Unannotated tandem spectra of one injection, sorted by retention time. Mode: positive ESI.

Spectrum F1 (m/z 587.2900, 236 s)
strong (>30%): 399.1845 400.1871
medium (5-30%): 247.1025 381.1745 401.1839
weak (<5%): 229.0902 248.1053 263.0787 382.1761 402.1894

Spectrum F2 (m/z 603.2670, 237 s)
strong (>30%): 263.0791 415.1630
medium (5-30%): 227.0576 245.0689 264.0848 281.0902 416.1652 417.1678 433.1698
weak (<5%): 246.0672 291.1185 337.1081 365.1341 434.1776

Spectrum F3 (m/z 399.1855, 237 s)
strong (>30%): 211.0898 229.0916 247.1016
medium (5-30%): 173.0645 191.0729 193.0689 212.0933 230.0912 231.0863 245.0700 248.1020 263.0789 381.1765 399.1836

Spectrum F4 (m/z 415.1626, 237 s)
strong (>30%): 227.0600 245.0689 263.0789
medium (5-30%): 153.0214 165.0196 189.0424 207.0526 209.0478 246.0736 264.0810 281.0935
weak (<5%): 171.0326 189.0640 265.0820

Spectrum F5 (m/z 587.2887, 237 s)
strong (>30%): 399.1870 400.1873
medium (5-30%): 245.0669 247.1018 248.1089 263.0794 277.1053 337.1061 381.1830 382.1711 401.1842 415.1623 416.1660
weak (<5%): 181.0459

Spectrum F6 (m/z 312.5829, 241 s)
strong (>30%): 149.0599
medium (5-30%): 105.0348 181.0480 215.0187
weak (<5%): 77.0393 95.0503 121.0648 147.1155 149.0929 151.0448 182.0528 197.0059 217.1671 285.0596

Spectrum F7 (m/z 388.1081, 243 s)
strong (>30%): 105.0330 181.0497 215.0256 282.0818 285.0609
medium (5-30%): 137.0579 149.0602 182.0478 185.0818 197.0090 233.0291 233.0767 249.0394 267.0483

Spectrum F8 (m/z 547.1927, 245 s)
strong (>30%): 337.1036
medium (5-30%): 233.0777 338.1068
weak (<5%): 181.0487 234.0771 339.1103

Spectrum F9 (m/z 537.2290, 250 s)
strong (>30%): 475.2272 537.2253
medium (5-30%): 213.1263 231.1055 267.1545 268.1635 281.0742 285.1019 305.1328 337.1038 365.1308 475.0936 476.2298 535.3195

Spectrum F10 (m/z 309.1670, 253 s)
strong (>30%): 191.0598 209.0683
medium (5-30%): 115.9571 155.0352 175.0762 198.1394 210.0709 216.1384 227.0789 309.1656
weak (<5%): 166.0544 167.0365 231.0687 265.1513

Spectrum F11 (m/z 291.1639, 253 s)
strong (>30%): 193.0918
medium (5-30%): 157.0685 175.0801 194.0924 195.0914 209.0680 231.1033 273.1519
weak (<5%): 105.0322 155.0371 173.0467 191.0603 255.1436 275.1562

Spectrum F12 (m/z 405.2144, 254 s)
strong (>30%): 209.0674
medium (5-30%): 105.0351 173.0479 191.0589 210.0732 227.0745 267.1492 307.1458
weak (<5%): 160.9947 173.1336 174.0510 179.0025 259.1578 337.0950

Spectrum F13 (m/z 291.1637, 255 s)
strong (>30%): 193.0910
medium (5-30%): 157.0695 175.0805 191.0579 194.0925 195.0916 209.0684 231.1058 273.1501
weak (<5%): 175.0536 176.0811 213.0936 237.1228 255.1403

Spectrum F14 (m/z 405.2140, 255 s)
strong (>30%): 191.0577 209.0692
medium (5-30%): 116.0024 155.0364 165.0854 177.0561 210.0728 227.0784 262.0330 307.1430 337.1067
weak (<5%): 105.0343 173.0453 247.0984

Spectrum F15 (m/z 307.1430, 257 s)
strong (>30%): 191.0589 209.0686
medium (5-30%): 81.0372 111.0455 143.0883 155.0359 172.0375 173.0486 174.1246 181.0513 210.0734 212.0648 215.0230 307.1465

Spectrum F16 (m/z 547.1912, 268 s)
strong (>30%): 337.1031
medium (5-30%): 233.0769 338.1089
weak (<5%): 173.0771 197.1245 217.0212 229.0992 234.0823 334.9026 337.2696 339.1107 356.0315 409.0789 435.0320

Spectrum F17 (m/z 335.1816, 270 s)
strong (>30%): 105.0326 149.0598 335.1824
medium (5-30%): 123.0819 150.0630 150.1096 151.0589 162.0066 203.0179 203.0564 215.0207 229.1429 333.1611 333.2443

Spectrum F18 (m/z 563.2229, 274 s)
strong (>30%): 337.1024
medium (5-30%): 137.0204 151.0655 181.0494 209.0851 217.0770 247.0880 249.1158 251.1230 338.1090 339.1064 347.1312 355.1948 374.0737

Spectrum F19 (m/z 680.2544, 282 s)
strong (>30%): 337.1044 365.1337
medium (5-30%): 338.1082 366.1393
weak (<5%): 243.0948 339.1084 365.2003 367.1389

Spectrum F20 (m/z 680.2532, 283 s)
strong (>30%): 337.1032 365.1351
medium (5-30%): 338.1068 366.1376
weak (<5%): 367.1433

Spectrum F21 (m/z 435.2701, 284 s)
strong (>30%): 435.2715
medium (5-30%): 95.0526 131.0478 135.0746 151.0196 163.0109 165.0979 171.1031 199.1337 215.0221 251.0550 255.0877 272.1257 353.2270

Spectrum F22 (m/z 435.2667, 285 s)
strong (>30%): 435.2692
medium (5-30%): 109.0595 121.0693 154.1354 215.1165 227.1280 233.0990 245.0738 259.0949 273.0994 302.9990 316.0791 378.1468 387.0718

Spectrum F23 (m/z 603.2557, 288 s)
strong (>30%): 365.1346
medium (5-30%): 261.1085 366.1396
weak (<5%): 337.1029 367.1416

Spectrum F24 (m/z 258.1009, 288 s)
strong (>30%): 105.0337
medium (5-30%): 106.0368 163.0747 215.0211
weak (<5%): 91.0549 160.9907 164.0806 197.0121

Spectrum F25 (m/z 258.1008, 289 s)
strong (>30%): 105.0338
medium (5-30%): 77.0398 105.0674 106.0373 163.0757 164.0782 215.0202
weak (<5%): 105.0138 125.1003 136.0475 185.1632 211.0305 214.9884 215.0720

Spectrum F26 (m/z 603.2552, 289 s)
strong (>30%): 365.1348
medium (5-30%): 261.1088 366.1387 367.1427
weak (<5%): 243.1018

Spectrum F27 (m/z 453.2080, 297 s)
strong (>30%): 453.2069
medium (5-30%): 252.1340 263.0740 267.1198 338.1058 394.2399 451.2208 451.2646
weak (<5%): 123.1017 177.1119 187.1076 287.0834 303.1159 335.1435

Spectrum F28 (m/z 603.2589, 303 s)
strong (>30%): 337.1032 365.1360
medium (5-30%): 164.9242 243.0943 245.1135 261.1106 287.1221 289.1042 305.0209 339.1122 366.1401 367.1376 391.0982 434.6654

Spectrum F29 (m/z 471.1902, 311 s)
strong (>30%): 245.0699 263.0790 301.0972 471.1881
medium (5-30%): 189.1134 199.0731 227.0609 246.0741 261.1125 264.0828 283.0857 302.1006 319.1056 415.1636

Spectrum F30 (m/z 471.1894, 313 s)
strong (>30%): 227.0581 245.0688 263.0785 301.0932 471.1877
medium (5-30%): 209.0463 227.1274 241.0750 259.0866 261.1080 264.0742 281.0883 283.0856 303.0985

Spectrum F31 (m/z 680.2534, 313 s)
strong (>30%): 337.1041 365.1347
medium (5-30%): 338.1036 366.1396

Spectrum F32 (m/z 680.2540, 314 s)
strong (>30%): 337.1036 365.1349
medium (5-30%): 338.1068 366.1395
weak (<5%): 367.1373

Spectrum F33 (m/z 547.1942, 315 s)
strong (>30%): 337.1039
medium (5-30%): 233.0801 338.1045
weak (<5%): 121.0663 151.0775 153.0917 218.0975 224.1024 238.1116 307.1450 339.1259 365.1359 366.1339 545.3629

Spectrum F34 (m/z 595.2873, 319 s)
strong (>30%): 337.1043
medium (5-30%): 139.1091 149.0589 164.9191 277.1432 279.1600 338.1046 359.0388 365.1328 427.2060 437.0566 441.5381 593.3322
weak (<5%): 169.0475

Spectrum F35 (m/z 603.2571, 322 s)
strong (>30%): 365.1339
medium (5-30%): 159.0765 163.0754 227.1237 228.1244 237.1864 289.1342 289.1747 337.1010 353.1744 353.2516 366.1316 502.5379 601.3309

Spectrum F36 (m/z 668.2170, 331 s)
strong (>30%): 337.1044 353.0979
medium (5-30%): 338.1046 354.1054
weak (<5%): 223.0712 335.1828 351.2185 355.1049 365.1338 561.1848 569.1559 572.1163 633.0283 637.1531

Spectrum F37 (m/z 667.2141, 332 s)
strong (>30%): 337.1057 353.0954
medium (5-30%): 169.0981 201.1249 225.1013 237.0561 323.1844 327.2450 338.1039 354.0999 355.1017 365.1306 414.9647 609.2421

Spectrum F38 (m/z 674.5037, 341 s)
strong (>30%): 163.0740 337.1044 365.1351
medium (5-30%): 83.0843 133.0838 149.0598 164.0842 199.1066 209.1214 313.2648 344.1583 363.1708 379.1609 639.4722

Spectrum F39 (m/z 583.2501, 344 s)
strong (>30%): 337.1024
medium (5-30%): 267.1538 268.1693 269.1344 338.1074 581.2977
weak (<5%): 111.0807 191.1130 227.1248 229.1124 339.1061 368.9664 437.6562 581.3461

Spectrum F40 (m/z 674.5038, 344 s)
strong (>30%): 163.0745 337.1027 365.1344
medium (5-30%): 79.0765 133.0855 149.0588 165.0927 167.1066 177.1073 279.1605 343.1521 363.1867 365.1898 498.0378

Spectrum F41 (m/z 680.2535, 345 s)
strong (>30%): 337.1033 365.1346
medium (5-30%): 338.1053 366.1367
weak (<5%): 367.1429

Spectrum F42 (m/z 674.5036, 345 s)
strong (>30%): 163.0745 337.1025 365.1323
medium (5-30%): 149.0596 177.1094 227.1286 335.2143 337.2306 347.2372 353.2083 359.2118 360.2144 363.2013 639.4645

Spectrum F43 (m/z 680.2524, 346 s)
strong (>30%): 337.1023 365.1343
medium (5-30%): 338.1074 366.1362
weak (<5%): 243.0921 367.1379

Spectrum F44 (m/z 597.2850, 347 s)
strong (>30%): 597.2867
medium (5-30%): 211.0936 213.1095 245.1360 283.1119 287.1163 302.1348 337.1040 409.1837 423.1970 437.2143 449.2542 455.2082 595.3488

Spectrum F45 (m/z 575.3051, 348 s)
strong (>30%): 261.1078 337.1024 365.1336
medium (5-30%): 125.0947 189.1106 227.1249 239.1259 245.1385 262.1079 338.1064 366.1412 369.1856 387.1996 557.2980

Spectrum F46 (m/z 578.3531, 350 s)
strong (>30%): 261.1100 337.1058 365.1326
medium (5-30%): 189.1130 213.1098 227.1244 265.1407 338.1064 366.1446 373.2345 401.2165 415.2394 525.3033 543.3061

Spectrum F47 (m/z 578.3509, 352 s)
strong (>30%): 337.1040
medium (5-30%): 164.9180 249.1826 261.1050 262.1134 267.1216 279.1685 338.1081 365.1361 366.1389 369.2236 493.1536 495.3420 576.5479

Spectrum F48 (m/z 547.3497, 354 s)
strong (>30%): 337.1033
medium (5-30%): 189.1131 233.0781 245.1374 338.1046 387.2352
weak (<5%): 125.0967 135.1154 139.1090 171.1015 307.2254 339.1153 365.1379 545.3309

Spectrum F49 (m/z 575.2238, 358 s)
strong (>30%): 261.1067 337.1034 365.1349
medium (5-30%): 121.0976 125.0620 128.0689 173.0786 195.1705 233.0827 262.1155 338.1036 366.1388 397.3123 573.2797

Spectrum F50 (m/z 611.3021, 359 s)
strong (>30%): 337.1052 611.3087
medium (5-30%): 211.0965 213.1131 249.0973 267.1562 296.1969 338.1172 365.1348 423.2007 437.2138 441.1947 455.2087 609.3149

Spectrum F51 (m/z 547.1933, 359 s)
strong (>30%): 337.1030
medium (5-30%): 233.0783 338.1057 545.3436
weak (<5%): 119.0836 137.9781 155.0676 197.0076 227.1252 235.0827 238.1073 291.1536 389.1573 504.2598

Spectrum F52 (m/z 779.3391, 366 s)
strong (>30%): 437.1920
medium (5-30%): 337.1059 365.1335 438.1951
weak (<5%): 163.0733 203.0647 437.3651 438.2945 439.2004 464.1182 465.6508 472.2554 614.7941 720.3606

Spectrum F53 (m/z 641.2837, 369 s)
strong (>30%): 227.1261 337.1079 453.1814 471.1891 641.2792
medium (5-30%): 107.0826 263.0810 277.2204 329.1720 337.0771 397.1510 454.1820 472.1932 639.3315

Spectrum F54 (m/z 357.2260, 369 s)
strong (>30%): 105.0332 163.0768
medium (5-30%): 119.0477 169.1116 193.1485 199.0348 207.1739 239.1047 245.0779 301.1709 319.2179 321.2261 334.1738 337.2280

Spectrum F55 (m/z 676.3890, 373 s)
strong (>30%): 337.1020 365.1348
medium (5-30%): 163.0771 338.1059 366.1377

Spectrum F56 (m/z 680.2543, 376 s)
strong (>30%): 337.1028 365.1342
medium (5-30%): 338.1069 366.1365
weak (<5%): 367.1427

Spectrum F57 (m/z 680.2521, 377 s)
strong (>30%): 337.1028 365.1344
medium (5-30%): 338.1061 366.1374
weak (<5%): 367.1432

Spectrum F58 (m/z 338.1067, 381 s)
strong (>30%): 105.0322 106.0417 149.1282 150.0642 182.9694 215.0214 219.0110 338.1090
medium (5-30%): 147.9803 149.0643 189.0438 199.0990 232.0903 253.0437

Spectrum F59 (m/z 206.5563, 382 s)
strong (>30%): 105.0325 160.9900 178.9982 197.0106
medium (5-30%): 77.0352 106.0364 116.9994 161.9945 169.0940 184.0046 199.0436 201.0804 202.0161 203.0159

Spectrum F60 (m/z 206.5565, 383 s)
strong (>30%): 105.0344 197.0122 202.0153
medium (5-30%): 147.9822 160.9909 165.9927 178.9272 179.0014 184.0054 198.0153
weak (<5%): 77.0399 109.1047 180.0035 199.0444

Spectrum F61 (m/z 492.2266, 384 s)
strong (>30%): 334.0957
medium (5-30%): 105.0332 149.0603 335.0980 475.1048
weak (<5%): 285.0665 371.0827 389.0888 476.1067

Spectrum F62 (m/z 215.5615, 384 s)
strong (>30%): 105.0325 178.9995 197.0111
medium (5-30%): 106.0350 121.0998 123.1263 147.9845 155.0241 160.9908 165.9860 175.0625 183.9993 198.0160 202.0110

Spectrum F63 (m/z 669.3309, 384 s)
strong (>30%): 353.0756 355.2178 373.2249 391.2377
medium (5-30%): 261.0729 337.0974 351.1154 354.0801 355.0824 357.1940 373.1767 374.2226 392.2299 669.3378

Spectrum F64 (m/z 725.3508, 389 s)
strong (>30%): 411.2318
medium (5-30%): 337.1030 337.2331 412.2305
weak (<5%): 279.1630 285.1143 288.0337 338.1084 413.2267 431.2322 602.3009 722.4708 723.4318 723.4802

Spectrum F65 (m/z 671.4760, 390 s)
strong (>30%): 355.2130 373.2244 391.2379
medium (5-30%): 149.0600 163.0752 247.0884 261.1014 356.2215 359.2179 371.2038 374.2309 392.2480 669.4734 671.4722

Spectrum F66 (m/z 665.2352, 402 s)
strong (>30%): 337.1045 351.1189
medium (5-30%): 338.1054 352.1221 365.1341 663.4163
weak (<5%): 163.0758 227.1265 349.1770 351.2061 354.1938 371.2138 430.2051 437.3182

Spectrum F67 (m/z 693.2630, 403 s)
strong (>30%): 351.1206 365.1324
medium (5-30%): 159.0084 219.1364 237.1576 337.1004 338.1098 341.2574 352.1208 367.0940 377.1998 379.2389 381.2208 503.9130

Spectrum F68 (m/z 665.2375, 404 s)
strong (>30%): 337.1029 351.1187
medium (5-30%): 338.1011 339.1064 352.1234 365.1379 663.4131
weak (<5%): 109.0907 218.0404 269.1342 353.0775 353.2235 367.1584 563.1016

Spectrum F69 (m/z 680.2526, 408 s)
strong (>30%): 337.1040 365.1333
medium (5-30%): 338.1061 366.1391
weak (<5%): 367.1450

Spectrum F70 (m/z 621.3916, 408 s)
strong (>30%): 337.1034
medium (5-30%): 121.0646 133.0865 161.1163 175.0986 177.1115 292.2369 305.2086 307.2257 338.1026 365.1379 619.3421 619.3759 621.3954

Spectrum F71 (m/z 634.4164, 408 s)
strong (>30%): 133.0850 319.2233 337.1036 365.1346
medium (5-30%): 155.1006 175.0955 227.1261 291.1920 317.2084 320.2236 321.2423 353.1744 366.1346 441.2722

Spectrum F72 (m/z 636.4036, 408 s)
strong (>30%): 319.2244 337.1032 365.1332
medium (5-30%): 133.0854 175.0947 177.1108 208.1414 321.2214 338.1045 339.1093 366.1363 495.2617 633.3509 633.4102

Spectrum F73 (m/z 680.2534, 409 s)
strong (>30%): 337.1023 365.1335
medium (5-30%): 338.1065 366.1359
weak (<5%): 367.1377

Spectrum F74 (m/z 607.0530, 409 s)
strong (>30%): 337.1036
medium (5-30%): 133.0898 165.0891 177.1128 221.1366 247.2032 267.1520 291.1928 291.2328 338.1047 365.1394 366.1371 409.3478 451.2297

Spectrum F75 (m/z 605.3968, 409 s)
strong (>30%): 337.1021
medium (5-30%): 89.0576 133.0844 166.0889 177.1122 221.1306 247.2012 291.1909 338.1065 365.1330 366.1343 407.2084 427.3513 603.3947

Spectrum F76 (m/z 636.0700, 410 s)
strong (>30%): 337.1028 365.1354
medium (5-30%): 133.0834 154.0789 177.1119 215.1289 319.2241 338.1043 366.1326 454.3440 455.3528
weak (<5%): 320.2270 633.3484 633.3959

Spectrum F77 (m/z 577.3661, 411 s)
strong (>30%): 133.0853 261.1075 337.1011 365.1341
medium (5-30%): 87.0434 177.1119 221.1413 247.2056 283.1721 291.2292 338.1100 366.1384 407.2018 451.2275

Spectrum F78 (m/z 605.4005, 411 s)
strong (>30%): 133.0868 337.1047 365.1354
medium (5-30%): 127.1481 177.1135 209.1188 221.1467 247.2042 261.1032 265.1746 291.2296 338.1060 366.1404 605.3998

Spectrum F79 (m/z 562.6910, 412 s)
strong (>30%): 133.0853 165.0887 177.1132 247.2026 337.1024 407.2044
medium (5-30%): 90.0631 121.0662 147.0833 148.0828 166.0954 254.1397 291.2339 365.1340

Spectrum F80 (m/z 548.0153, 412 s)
strong (>30%): 337.1030
medium (5-30%): 133.0846 165.0860 175.0962 177.1124 209.1200 221.1367 233.0786 247.2039 291.2301 338.1054 451.2330 452.2377 495.2563

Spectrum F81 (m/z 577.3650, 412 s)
strong (>30%): 337.1026 365.1337
medium (5-30%): 133.0864 177.1123 209.1151 233.0762 261.1061 338.1039 366.1410 367.1386 400.3023
weak (<5%): 165.0887 267.1579 353.2168

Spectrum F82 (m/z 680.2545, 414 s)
strong (>30%): 337.1028 365.1339
medium (5-30%): 338.1059 366.1374

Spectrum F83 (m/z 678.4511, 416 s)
strong (>30%): 337.1030 365.1349
medium (5-30%): 133.0860 338.1061 366.1383
weak (<5%): 175.0941 177.1111 247.2032 291.2315 339.1134 367.1435

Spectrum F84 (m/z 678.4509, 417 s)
strong (>30%): 337.1031 365.1343
medium (5-30%): 133.0863 177.1119 291.2308 338.1059 366.1363
weak (<5%): 89.0609 221.1377 247.2048 367.1359 678.4461

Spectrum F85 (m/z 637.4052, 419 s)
strong (>30%): 133.0862 177.1101 247.2040 283.1738 291.2318 292.2311 337.1026 338.1037 365.1334 637.3988
medium (5-30%): 147.0792 248.2064 366.1370 635.4301

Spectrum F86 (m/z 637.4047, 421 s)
strong (>30%): 291.2298 337.1043 365.1351
medium (5-30%): 133.0883 175.0955 177.1112 247.2046 321.2440 338.1130 366.1432 634.4262 635.3825 635.4264 637.4036

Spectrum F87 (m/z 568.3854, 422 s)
strong (>30%): 133.0865 149.0575 177.1134 291.2291
medium (5-30%): 121.0653 131.0723 150.0600 163.0733 193.0844 247.2014 263.1463 283.1752 337.0989 365.1327

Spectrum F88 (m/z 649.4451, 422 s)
strong (>30%): 337.1032 649.4476
medium (5-30%): 338.1089 365.1326
weak (<5%): 133.0846 149.0582 163.0742 221.1382 305.2074 321.2378 335.2200 337.2023 353.1762 647.4032

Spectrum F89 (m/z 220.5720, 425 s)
strong (>30%): 105.0333 197.0099 215.0224
medium (5-30%): 77.0549 103.0534 121.0744 160.9958 165.9957 179.0014 189.0446 199.0361 202.0155 211.0267 215.0617

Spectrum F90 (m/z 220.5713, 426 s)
strong (>30%): 105.0328 178.9964 215.0198
medium (5-30%): 108.9729 118.0036 151.1127 160.9927 184.0035 197.0145 197.0870 202.0125 212.9858 216.0227 217.0660

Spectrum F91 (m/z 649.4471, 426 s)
strong (>30%): 337.1020 649.4465
medium (5-30%): 305.2076 365.1333 647.4038
weak (<5%): 133.0863 164.0766 307.1473 319.1941 321.2375 327.1799 338.1133 353.1790 391.2527

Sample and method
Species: Homo sapiens
Mass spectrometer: maXis
Study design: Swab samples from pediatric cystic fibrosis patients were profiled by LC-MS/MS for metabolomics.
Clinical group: pediatric cystic fibrosis
Method: maXis LC-MS/MS
Dataset: Pediatric CF samples
Tags: Cystic fibrosis, pediatric
